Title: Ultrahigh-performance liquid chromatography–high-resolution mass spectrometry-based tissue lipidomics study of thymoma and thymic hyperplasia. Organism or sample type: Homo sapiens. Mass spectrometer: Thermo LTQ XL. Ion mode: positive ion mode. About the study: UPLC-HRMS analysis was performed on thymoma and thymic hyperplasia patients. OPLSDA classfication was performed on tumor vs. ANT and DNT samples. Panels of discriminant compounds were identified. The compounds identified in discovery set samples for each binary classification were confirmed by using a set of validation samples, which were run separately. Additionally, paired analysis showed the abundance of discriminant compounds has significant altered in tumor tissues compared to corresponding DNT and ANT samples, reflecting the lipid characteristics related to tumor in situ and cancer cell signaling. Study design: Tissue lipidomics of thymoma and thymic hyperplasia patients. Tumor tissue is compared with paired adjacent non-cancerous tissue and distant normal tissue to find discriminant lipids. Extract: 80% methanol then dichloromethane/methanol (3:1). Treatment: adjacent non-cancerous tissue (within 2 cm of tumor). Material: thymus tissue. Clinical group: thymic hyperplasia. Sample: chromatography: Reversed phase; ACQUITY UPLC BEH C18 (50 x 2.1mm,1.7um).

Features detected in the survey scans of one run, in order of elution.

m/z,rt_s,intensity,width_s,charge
781.536,317,1.9e4,11,-
756.518,317,1.6e4,10,1
584.560,317,1.6e4,7,1
783.562,317,7.3e4,7,1
125.107,318,2.4e4,33,-
384.338,318,2.0e4,17,-
840.574,318,1.4e4,12,1
199.997,318,1.2e4,13,-
806.616,319,2.8e4,23,-
689.535,319,2.8e4,9,1
184.073,319,2.3e4,30,-
780.628,319,1.8e4,12,1
780.491,319,1.6e4,8,-
780.509,319,1.5e4,13,1
338.329,320,1.4e4,22,-
273.254,320,1.2e4,37,-
790.573,321,1.1e4,14,-
460.450,322,2.6e4,9,1
436.341,322,2.5e4,34,-
692.522,323,6.7e4,8,1
689.607,323,1.2e4,8,-
721.585,324,8.9e4,7,1
689.583,324,3.5e4,10,1
100.288,324,2.3e4,7,-
384.331,325,1.1e4,12,-
782.519,326,3.1e4,8,1
782.402,326,1.3e4,11,-
808.598,327,1.3e4,7,-
756.525,328,4.7e4,6,1
130.159,328,2.6e4,36,-
198.123,328,2.3e4,22,-
756.493,328,2.0e4,14,1
195.645,328,1.8e4,13,-
810.599,328,1.5e4,17,1
111.091,328,1.3e4,30,-
807.539,328,1.1e4,7,-
757.583,329,2.5e4,18,1
782.633,329,2.6e4,10,1
782.660,329,1.7e4,10,1
783.491,329,1.2e4,12,-
782.609,330,7.7e4,12,1
782.624,330,4.3e4,11,1
116.143,330,4.1e4,35,-
783.611,330,3.9e4,8,1
783.532,330,3.4e4,5,1
198.120,330,2.4e4,5,-
782.489,330,2.1e4,9,1
783.626,330,1.8e4,14,-
199.995,330,1.6e4,5,-
782.463,330,1.2e4,11,1
189.141,330,1.2e4,16,-
719.541,331,2.1e4,23,1
786.579,331,1.5e4,10,-
882.597,332,3.2e4,8,1
384.335,332,2.3e4,10,-
756.622,332,1.6e4,15,-
782.540,333,6.5e4,8,-
756.525,333,4.6e4,6,1
466.534,333,3.7e4,11,-
784.510,333,2.2e4,16,1
756.611,333,1.6e4,12,-
806.536,333,1.5e4,6,-
427.389,333,1.4e4,19,-
852.559,334,1.1e5,12,-
718.538,334,5.9e4,24,-
715.574,334,5.3e4,14,1
835.591,334,1.7e4,10,-
816.588,334,1.7e4,11,1
410.435,334,1.4e4,15,-
782.506,335,1.6e4,19,-
928.589,336,3.0e4,14,-
624.416,336,1.8e4,9,1
791.538,336,1.3e4,10,-
102.091,337,6.4e4,178,-
853.561,337,5.0e4,13,1
788.541,337,2.5e4,14,1
782.648,337,1.1e4,21,-
382.331,338,2.6e4,81,-
859.602,338,2.4e4,10,-
198.124,338,2.0e4,7,-
652.448,338,1.5e4,6,1
1190.785,338,1.2e4,7,1
782.515,338,1.2e4,17,-
738.507,339,9.7e4,10,1
782.543,339,3.6e4,11,1
756.529,339,3.0e4,7,-
122.096,339,2.2e4,48,-
929.592,339,1.4e4,15,-
794.568,340,9.5e4,13,1
174.160,341,9.6e4,41,-
814.556,341,1.7e4,12,1
452.384,341,1.1e4,11,-
630.509,341,7.8e4,8,1
384.336,342,2.1e4,18,-
878.609,342,1.5e4,5,-
810.526,343,5.2e4,22,1
631.496,343,1.9e4,8,1
457.435,343,1.6e4,32,-
199.989,343,1.4e4,19,-
186.044,344,7.5e4,41,-
